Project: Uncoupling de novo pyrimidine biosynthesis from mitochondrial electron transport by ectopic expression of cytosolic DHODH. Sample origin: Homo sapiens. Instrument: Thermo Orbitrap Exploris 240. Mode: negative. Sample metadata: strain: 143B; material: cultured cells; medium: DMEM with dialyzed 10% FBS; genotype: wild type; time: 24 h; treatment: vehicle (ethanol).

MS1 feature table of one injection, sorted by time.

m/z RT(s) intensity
129.056 550 5.2e5
608.836 550 3.9e5
157.123 551 2.8e5
185.082 551 2.4e5
282.020 552 5.5e5
145.051 552 1.9e5
102.020 552 1.8e5
281.161 552 1.7e5
723.925 553 2.7e5
663.024 553 2.3e5
128.035 554 2.2e6
62.783 554 5.5e5
527.970 554 2.8e5
82.030 554 2.4e5
280.949 554 2.1e5
426.021 555 2.0e6
263.475 555 1.2e6
723.910 555 3.1e5
187.097 555 2.6e5
625.934 556 3.0e5
821.901 556 2.0e5
171.066 556 1.7e5
543.935 556 1.7e5
157.051 556 1.6e5
226.863 557 5.9e5
561.908 557 4.7e5
178.884 557 4.0e5
197.895 557 3.3e5
113.024 557 1.8e5
115.076 557 1.7e5
165.041 557 1.5e5
545.968 557 1.2e5
701.942 558 1.0e6
184.002 558 2.3e5
170.997 558 1.9e5
659.886 558 1.5e5
527.958 559 1.5e6
562.906 559 3.6e5
427.025 559 2.5e5
173.082 559 2.2e5
500.971 560 3.8e5
118.993 560 1.6e5
625.948 560 7.9e5
96.960 561 7.8e5
166.054 561 4.9e5
306.076 561 3.3e5
199.000 561 2.0e5
681.952 561 2.0e5
241.012 561 1.8e5
129.019 562 1.4e5
174.957 563 1.5e6
116.035 563 2.0e5
163.062 564 2.9e5
103.999 564 1.7e5
236.903 564 1.3e5
117.019 565 7.7e5
742.068 565 3.1e5
349.053 565 2.0e5
205.160 565 1.6e5
641.091 565 1.2e5
134.047 566 3.3e5
478.921 566 2.7e5
118.951 566 1.8e5
259.018 566 1.6e5
319.044 566 1.4e5
434.986 567 3.0e5
552.953 567 2.1e5
766.018 567 1.9e5
454.976 568 9.1e5
519.052 568 7.8e5
574.935 568 4.5e5
476.958 568 4.4e5
378.981 568 2.8e5
563.113 568 2.1e5
184.986 569 2.2e6
445.015 569 3.7e5
356.989 569 1.9e5
672.912 569 1.4e5
89.043 570 1.6e5
226.865 571 3.7e5
255.224 571 2.3e5
165.041 571 1.5e5
401.060 572 1.2e6
216.928 572 7.6e5
237.134 572 3.0e5
401.051 572 2.5e5
171.066 572 1.8e5
275.088 572 1.8e5
63.809 572 1.3e5
303.083 573 1.4e6
285.073 573 4.1e5
489.076 573 2.6e5
116.035 573 1.7e5
85.030 574 1.9e5
380.015 575 1.1e6
477.992 575 3.1e5
630.818 575 2.1e5
370.978 575 7.4e5
402.010 575 4.9e5
532.841 575 3.6e5
102.056 575 1.9e5
143.108 575 1.5e5
282.963 576 8.8e5
282.953 577 1.1e6
168.981 577 3.0e5
667.064 578 6.6e5
284.911 578 2.6e5
308.058 578 2.3e5
338.066 578 2.1e5
270.216 578 1.9e5
205.035 578 1.6e5
434.864 579 3.2e5
612.147 579 2.4e5
118.952 580 2.6e5
156.946 580 1.9e5
96.960 581 1.8e6
205.160 581 1.9e5
281.161 581 1.6e5
194.937 582 7.8e5
611.145 582 7.1e5
89.043 582 1.8e5
82.030 582 1.7e5
180.981 583 4.0e5
336.887 583 2.7e5
293.176 583 1.9e5
112.986 584 2.1e6
269.249 586 3.2e5
238.910 586 2.8e5
116.929 586 2.2e5
588.075 587 3.7e5
392.892 587 2.1e5
198.918 588 3.4e5
71.014 588 2.2e5
239.140 589 2.3e5
294.916 590 2.5e5
199.134 591 3.5e5
145.051 591 1.4e5
138.971 592 5.1e5
261.073 592 3.6e5
166.975 593 7.5e5
602.920 593 4.5e5
247.057 593 4.2e5
113.024 593 2.2e5
94.981 594 8.8e5
87.009 594 5.8e5
359.001 594 5.6e5
99.009 594 2.2e5
185.082 594 2.1e5
264.942 595 1.4e6
504.930 595 5.8e5
251.962 595 3.5e5
88.988 595 2.6e5
402.994 596 7.5e5
202.950 596 3.8e5
111.009 597 1.6e6
75.009 597 6.6e5
176.926 597 3.3e5
504.943 598 4.3e5
275.017 599 1.4e6
196.923 599 1.3e6
372.984 599 1.2e6
602.908 599 5.5e5
538.881 599 3.2e5
115.076 599 1.4e5
216.909 600 1.1e6
288.987 600 9.5e5
686.040 600 3.1e5
195.927 600 2.1e5
442.016 601 8.0e5
61.000 601 7.0e5
257.240 601 5.7e5
216.919 601 4.0e5
196.932 601 3.7e5
196.885 602 4.1e5
602.920 602 3.2e5
213.150 602 1.7e5
78.959 603 8.0e5
272.924 603 4.6e5
271.228 603 1.9e5
129.019 604 2.0e6
226.864 604 6.1e5
436.956 605 2.5e5
314.905 606 7.7e5
85.030 606 5.5e5
98.956 606 5.0e5
216.928 606 5.0e5
165.041 606 1.7e5
61.006 606 2.0e5
226.862 607 5.3e5
237.124 607 4.7e5
290.968 607 1.5e5
338.988 608 1.9e6
128.997 608 3.2e5
185.082 608 2.1e5
604.070 609 9.0e5
482.980 609 4.3e5
82.030 609 2.5e5
238.910 609 1.3e5
118.051 610 1.6e5
436.965 611 2.9e5
